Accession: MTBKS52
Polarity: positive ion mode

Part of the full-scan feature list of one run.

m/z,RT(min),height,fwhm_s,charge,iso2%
137.989,9.31,1.0e1,4,-,-
288.290,9.31,4.1e0,5,-,-
274.863,9.32,4.1e0,5,-,-
100.012,9.33,1.2e1,5,-,-
112.089,9.33,2.7e0,4,-,-
110.020,9.34,3.6e1,46,-,-
101.505,9.34,3.0e0,6,-,-
109.018,9.34,3.0e0,8,-,-
139.989,9.34,2.5e1,10,-,-
171.997,9.34,1.6e1,8,-,-
145.931,9.35,1.6e1,8,-,-
115.964,9.37,2.4e1,5,-,-
199.990,9.38,9.1e0,5,-,-
102.022,9.38,8.1e0,5,-,-
254.921,9.38,4.1e0,5,-,-
128.032,9.39,2.0e0,6,-,-
154.997,9.40,2.4e1,6,-,-
111.524,9.40,1.4e1,3,-,-
153.988,9.40,1.0e1,3,-,-
159.967,9.43,1.3e1,8,-,-
102.088,9.43,4.1e0,4,-,-
184.983,9.45,2.1e1,4,-,-
117.934,9.45,7.0e0,4,-,-
149.023,9.45,5.1e0,5,-,-
138.969,9.45,4.2e0,3,-,-
129.952,9.45,3.0e0,5,-,-
101.507,9.45,7.1e0,8,-,-
131.979,9.45,3.0e0,5,-,-
208.941,9.46,4.5e0,4,-,-
169.982,9.47,1.9e1,11,-,-
201.007,9.47,9.1e0,5,-,-
102.082,9.47,3.0e0,4,-,-
114.972,9.49,1.5e1,8,-,-
176.970,9.49,6.6e0,3,-,-
124.960,9.49,4.1e0,5,-,-
100.510,9.50,1.9e1,5,-,-
169.978,9.50,1.4e1,4,-,-
112.521,9.51,1.5e1,3,-,-
185.985,9.51,6.1e0,6,-,-
185.980,9.52,4.1e0,10,-,-
101.009,9.52,4.1e0,5,-,-
125.967,9.52,4.1e0,6,-,-
116.975,9.52,3.0e0,4,-,-
130.013,9.53,9.1e0,15,-,-
100.010,9.54,7.1e0,3,-,-
230.266,9.56,3.0e0,3,-,-
109.018,9.56,3.0e0,4,-,-
158.006,9.56,2.1e1,8,-,-
130.005,9.56,1.0e1,4,-,-
258.887,9.57,1.3e1,6,-,-
117.940,9.57,7.8e0,4,-,-
259.902,9.57,5.1e0,5,-,-
241.885,9.58,2.4e1,10,-,-
110.520,9.58,5.1e0,6,-,-
101.071,9.60,1.0e1,8,-,-
101.009,9.61,6.0e0,5,-,-
179.994,9.61,3.0e0,5,-,-
111.520,9.61,2.6e1,23,-,-
115.966,9.62,2.2e1,18,-,-
294.221,9.62,2.0e0,5,-,-
130.014,9.63,8.1e0,4,-,-
112.955,9.64,1.1e1,3,-,-
124.961,9.64,5.1e0,6,-,-
102.129,9.64,3.0e0,8,-,-
111.983,9.66,2.3e1,8,-,-
102.010,9.66,4.1e0,5,-,-
149.036,9.66,3.0e0,4,-,-
112.654,9.67,3.0e0,5,-,-
140.997,9.67,1.3e1,14,-,-
125.973,9.67,3.0e0,2,-,-
114.976,9.70,8.1e0,5,-,-
147.974,9.70,8.1e0,3,-,-
145.948,9.71,1.3e1,5,-,-
100.957,9.72,3.0e0,5,-,-
169.982,9.72,1.7e1,6,-,-
117.964,9.72,9.1e0,6,-,-
125.984,9.72,4.1e0,6,-,-
101.509,9.73,1.1e1,3,-,-
595.646,9.73,2.0e0,5,-,-
111.986,9.74,2.2e1,8,-,-
102.130,9.74,5.1e0,6,-,-
241.888,9.75,2.4e1,7,-,-
243.887,9.75,8.1e0,4,-,-
139.990,9.76,2.3e1,8,-,-
183.080,9.76,1.4e1,5,-,-
113.016,9.76,1.2e1,9,-,-
112.517,9.76,1.0e1,5,-,-
140.960,9.76,5.1e0,5,-,-
259.901,9.76,3.0e0,4,-,-
126.961,9.77,1.0e1,9,-,-
102.094,9.77,5.1e0,7,-,-
100.009,9.78,6.1e0,8,-,-
182.187,9.78,3.0e0,5,-,-
185.975,9.78,3.3e0,4,-,-
102.033,9.79,8.1e0,4,-,-
100.509,9.80,2.7e1,64,-,-
153.982,9.80,1.5e1,5,-,-
100.015,9.81,7.1e0,4,-,-
143.038,9.81,4.1e0,5,-,-
182.187,9.81,3.0e0,5,-,-
109.021,9.83,3.9e0,3,-,-
204.967,9.83,2.0e0,5,-,-
113.015,9.83,1.7e1,9,-,-
171.991,9.83,1.0e1,3,-,-
102.506,9.83,7.1e0,3,-,-
155.988,9.83,6.1e0,3,-,-
137.984,9.86,4.1e0,4,-,-
112.517,9.88,1.2e1,2,-,-
126.965,9.89,5.1e0,5,-,-
110.516,9.89,4.1e0,10,-,-
169.975,9.89,1.4e1,5,-,-
130.006,9.89,7.1e0,6,-,-
102.130,9.89,5.1e0,8,-,-
184.985,9.90,2.1e1,3,-,-
114.969,9.90,9.1e0,9,-,-
108.516,9.90,2.0e0,5,-,-
110.018,9.91,3.1e1,10,-,-
243.890,9.91,7.1e0,7,-,-
102.130,9.92,5.1e0,8,-,-
139.990,9.93,2.9e1,9,-,-
156.962,9.94,8.1e0,3,-,-
130.011,9.94,6.1e0,5,-,-
112.960,9.95,1.3e1,3,-,-
117.966,9.95,1.1e1,3,-,-
127.967,9.95,5.4e0,5,-,-
176.982,9.95,5.1e0,5,-,-
102.034,9.95,4.1e0,4,-,-
171.154,9.95,2.0e0,5,-,-
114.976,9.97,1.0e1,8,-,-
165.992,9.97,1.0e1,5,-,-
149.964,9.97,6.3e0,3,-,-
102.095,9.97,6.1e0,5,-,-
129.960,9.97,4.1e0,4,-,-
111.522,9.98,1.9e1,9,-,-
447.266,9.98,3.0e0,3,-,-
102.018,9.99,6.8e0,5,-,-
111.518,10.00,1.7e1,6,-,-
276.909,10.00,3.0e0,6,-,-
112.522,10.01,1.0e1,6,-,-
183.075,10.01,7.1e0,5,-,-
169.982,10.02,1.3e1,7,-,-
101.085,10.02,3.0e0,4,-,-
137.991,10.03,3.0e0,6,-,-
110.524,10.04,6.8e0,7,-,-
318.301,10.04,4.1e0,3,-,-
110.019,10.05,3.4e1,17,-,-
158.005,10.05,1.8e1,12,-,-
101.508,10.05,7.1e0,3,-,-
111.984,10.05,1.7e1,5,-,-
146.979,10.05,4.1e0,4,-,-
253.047,10.05,3.0e0,2,-,-
415.215,10.07,1.4e1,5,-,-
154.989,10.08,2.3e1,7,-,-
171.992,10.08,1.4e1,5,-,-
165.990,10.08,1.1e1,7,-,-
184.987,10.09,2.2e1,7,-,-
141.000,10.09,1.1e1,4,-,-
241.886,10.10,2.6e1,7,-,-
101.510,10.10,4.1e0,3,-,-
163.980,10.10,3.0e0,4,-,-
108.018,10.10,3.0e0,3,-,-
111.987,10.11,1.9e1,4,-,-
102.091,10.11,4.2e0,4,-,-
208.947,10.11,4.1e0,5,-,-
289.894,10.11,2.0e0,4,-,-
112.518,10.11,1.1e1,19,-,-
131.973,10.11,7.1e0,6,-,-
139.021,10.12,5.1e0,5,-,-
101.971,10.12,4.1e0,3,-,-
258.888,10.13,1.2e1,5,-,-
353.266,10.14,2.1e1,3,-,-
113.018,10.15,1.5e1,4,-,-
159.964,10.16,1.5e1,8,-,-
146.983,10.16,4.1e0,3,-,-
124.971,10.16,3.3e0,5,-,-
101.505,10.16,7.1e0,4,-,-
111.109,10.16,2.0e0,5,-,-
111.521,10.17,2.1e1,13,-,-
102.029,10.17,8.1e0,3,-,-
102.503,10.17,3.0e0,3,-,-
497.316,10.18,1.3e1,9,-,-
158.009,10.18,1.3e1,6,-,-
128.952,10.19,3.4e1,6,-,-
125.983,10.19,6.1e0,7,-,-
114.977,10.20,1.1e1,7,-,-
303.894,10.20,1.0e1,4,-,-
100.011,10.20,7.3e0,3,-,-
516.326,10.20,3.0e0,5,-,-
241.890,10.22,2.2e1,4,-,-
143.958,10.22,2.0e1,8,-,-
153.982,10.22,8.1e0,3,-,-
353.273,10.22,3.3e1,7,-,-
415.215,10.22,1.3e1,7,-,-
126.963,10.22,5.1e0,6,-,-
139.988,10.23,2.7e1,5,-,-
143.001,10.23,4.1e0,3,-,-
111.468,10.23,2.0e0,6,-,-
659.366,10.24,1.6e1,7,-,-
149.030,10.24,4.1e0,5,-,-
127.971,10.24,4.1e0,3,-,-
366.385,10.24,2.0e0,5,-,-
111.984,10.25,2.0e1,3,-,-
140.961,10.25,1.0e1,3,-,-
140.999,10.26,1.2e1,5,-,-
110.524,10.26,4.1e0,6,-,-
101.075,10.27,7.1e0,5,-,-
110.020,10.27,3.2e1,7,-,-
476.279,10.29,2.9e1,12,-,-
112.962,10.29,1.3e1,3,-,-
113.019,10.29,1.2e1,4,-,-
171.991,10.29,1.1e1,7,-,-
127.965,10.29,6.1e0,4,-,-
108.961,10.30,3.0e0,5,-,-
112.522,10.31,1.1e1,7,-,-
313.905,10.31,5.1e0,4,-,-
182.189,10.31,3.0e0,3,-,-
138.003,10.31,2.1e0,4,-,-
100.963,10.32,3.0e0,5,-,-
111.980,10.33,1.6e1,4,-,-
335.265,10.33,1.1e1,3,-,-
137.977,10.33,6.1e0,3,-,-
142.997,10.33,7.1e0,8,-,-
241.888,10.34,2.5e1,5,-,-
109.968,10.35,2.0e0,4,-,-
130.006,10.36,7.1e0,4,-,-
109.026,10.36,3.0e0,7,-,-
139.988,10.37,3.0e1,12,-,-
113.516,10.37,3.0e0,4,-,-
110.018,10.39,3.1e1,11,-,-
520.299,10.39,2.8e1,4,-,-
164.006,10.39,6.0e0,7,-,-
131.965,10.39,2.0e0,4,-,-
184.984,10.40,2.3e1,6,-,-
366.152,10.40,1.5e1,4,-,-
169.985,10.40,1.4e1,5,-,-
732.287,10.40,7.1e0,6,-,-
111.524,10.41,2.1e1,6,-,-
157.999,10.41,1.2e1,3,-,-
100.009,10.43,8.1e0,10,-,-
452.246,10.43,6.1e0,6,-,-
126.957,10.43,5.1e0,7,-,-
694.412,10.44,2.1e1,7,-,-
172.997,10.44,4.1e0,4,-,-
111.984,10.45,2.1e1,3,-,-
659.373,10.45,1.1e1,7,-,-
114.970,10.45,7.2e0,5,-,-
731.298,10.46,2.7e1,4,-,-
367.150,10.46,2.7e1,4,-,-
699.362,10.47,2.4e1,6,-,-
335.258,10.47,2.2e1,5,-,-
111.115,10.47,4.6e0,3,-,-
143.963,10.48,2.3e1,13,-,-
154.991,10.48,2.2e1,5,-,-
241.894,10.48,2.2e1,4,-,-
112.965,10.48,1.5e1,5,-,-
569.252,10.48,6.1e0,5,-,-
830.190,10.48,4.1e0,4,-,-
161.975,10.48,3.0e0,4,-,-
112.138,10.48,2.0e0,5,-,-
125.977,10.49,3.0e0,4,-,-
101.072,10.49,9.1e0,4,-,-
101.009,10.50,5.1e0,4,-,-
167.987,10.50,4.1e0,7,-,-
100.954,10.50,4.1e0,10,-,-
146.985,10.50,4.1e0,6,-,-
141.000,10.51,1.2e1,4,-,-
492.267,10.51,8.1e0,5,-,-
139.993,10.52,3.7e1,7,-,-
730.278,10.52,2.2e1,4,-,-
101.509,10.52,6.1e0,4,-,-
163.991,10.52,5.1e0,5,-,-
169.980,10.53,1.7e1,6,-,-
147.964,10.54,8.1e0,6,-,-
113.017,10.55,1.8e1,5,-,-
243.881,10.55,8.1e0,4,-,-
114.019,10.55,7.1e0,3,-,-
186.007,10.55,3.0e0,4,-,-
365.663,10.55,3.0e0,3,-,-
367.143,10.55,2.3e1,2,-,-
111.982,10.55,1.8e1,8,-,-
182.979,10.55,1.7e1,5,-,-
156.974,10.55,1.6e1,4,-,-
242.889,10.55,4.1e0,5,-,-
477.286,10.56,2.4e1,4,-,-
115.964,10.56,2.2e1,5,-,-
313.897,10.56,4.1e0,3,-,-
694.409,10.57,1.6e1,6,-,-
101.505,10.57,5.5e0,3,-,-
368.152,10.57,5.1e0,3,-,-
160.997,10.57,3.0e0,4,-,-
452.246,10.58,1.5e1,5,-,-
188.982,10.58,5.1e0,4,-,-
354.285,10.59,1.9e1,4,-,-
569.239,10.60,5.1e0,6,-,-
110.962,10.60,4.1e0,7,-,-
165.985,10.60,1.1e1,10,-,-
149.957,10.60,5.1e0,6,-,-
695.400,10.60,5.1e0,4,-,-
130.967,10.61,3.2e1,7,-,-
241.891,10.61,2.1e1,9,-,-
101.071,10.61,6.9e0,4,-,-
493.297,10.62,5.1e0,4,-,-
117.929,10.62,3.0e0,4,-,-
195.922,10.62,3.0e0,5,-,-
140.996,10.63,1.9e1,13,-,-
117.962,10.63,1.0e1,4,-,-
156.990,10.63,7.1e0,4,-,-
102.128,10.63,4.5e0,2,-,-
102.512,10.64,3.0e0,5,-,-
184.985,10.66,3.0e1,4,-,-
156.986,10.66,1.4e1,3,-,-
412.213,10.66,8.1e0,3,-,-
129.960,10.66,4.1e0,2,-,-
130.969,10.68,3.2e1,11,-,-
139.990,10.69,3.1e1,5,-,-
353.277,10.70,3.5e1,3,-,-
143.961,10.70,1.7e1,5,-,-
112.517,10.70,1.3e1,15,-,-
140.957,10.70,9.3e0,4,-,-
127.977,10.70,4.1e0,5,-,-
126.970,10.70,3.0e0,3,-,-
309.216,10.70,3.0e0,5,-,-
468.280,10.70,2.0e0,4,-,-
156.963,10.71,7.1e0,4,-,-
199.986,10.71,5.4e0,4,-,-
477.286,10.72,1.5e1,5,-,-
114.021,10.72,4.1e0,5,-,-
367.149,10.73,7.8e0,4,-,-
147.966,10.73,3.0e0,4,-,-
450.260,10.74,2.0e0,5,-,-
100.013,10.75,1.1e1,6,-,-
184.988,10.76,2.1e1,9,-,-
109.519,10.77,8.1e0,3,-,-
144.988,10.77,7.1e0,6,-,-
158.002,10.80,1.2e1,3,-,-
178.994,10.80,3.0e0,5,-,-
149.960,10.83,4.6e0,9,-,-
129.041,10.83,3.0e0,3,-,-
111.982,10.84,1.2e1,11,-,-
101.072,10.84,6.1e0,7,-,-
114.973,10.85,1.1e1,4,-,-
143.962,10.86,2.3e1,8,-,-
158.004,10.86,1.2e1,2,-,-
140.954,10.86,7.1e0,6,-,-
102.097,10.86,5.1e0,6,-,-
137.961,10.86,4.1e0,3,-,-
575.171,10.86,2.0e0,5,-,-
477.272,10.87,9.1e0,4,-,-
163.991,10.87,6.1e0,4,-,-
109.515,10.87,3.0e0,5,-,-
130.011,10.88,5.1e0,6,-,-
153.019,10.88,3.0e0,5,-,-
287.881,10.88,3.0e0,5,-,-
278.217,10.88,1.3e1,6,-,-
241.887,10.89,2.6e1,13,-,-
142.995,10.89,7.0e0,4,-,-
184.985,10.90,2.4e1,4,-,-
101.078,10.90,8.1e0,3,-,-
119.957,10.90,3.0e0,3,-,-
108.958,10.90,3.0e0,4,-,-
258.895,10.92,1.1e1,6,-,-
171.992,10.92,8.1e0,3,-,-
178.995,10.92,6.1e0,5,-,-
101.010,10.92,5.1e0,4,-,-
113.018,10.93,1.6e1,25,-,-
281.075,10.93,6.1e0,4,-,-
494.351,10.93,5.1e0,5,-,-
334.247,10.93,2.4e1,4,-,-
115.967,10.93,2.1e1,4,-,-
102.093,10.93,5.1e0,5,-,-
108.026,10.93,3.0e0,3,-,-
505.259,10.95,2.7e1,4,-,-
141.000,10.95,1.3e1,5,-,-
284.914,10.97,7.1e0,7,-,-
114.974,10.97,7.1e0,6,-,-
208.943,10.97,4.1e0,5,-,-
487.249,10.98,2.3e1,8,-,-
558.161,10.98,1.3e1,5,-,-
469.240,10.98,9.5e0,7,-,-
306.895,10.98,7.1e0,5,-,-
113.519,10.98,5.1e0,7,-,-
169.981,10.98,1.3e1,9,-,-
110.520,10.98,6.1e0,8,-,-
275.892,10.98,3.0e0,4,-,-
108.964,10.98,3.0e0,5,-,-
125.963,11.00,5.1e0,4,-,-
145.949,11.01,1.4e1,5,-,-
159.967,11.01,1.2e1,9,-,-
163.990,11.02,6.1e0,5,-,-
112.522,11.03,1.5e1,8,-,-
488.257,11.03,5.1e0,4,-,-
100.011,11.04,1.2e1,8,-,-
143.959,11.05,2.7e1,6,-,-
201.023,11.05,4.1e0,3,-,-
102.129,11.06,7.1e0,3,-,-
101.073,11.06,7.1e0,3,-,-
116.974,11.06,4.1e0,4,-,-
334.248,11.07,1.6e1,6,-,-
109.523,11.08,5.1e0,4,-,-
101.511,11.08,3.0e0,4,-,-
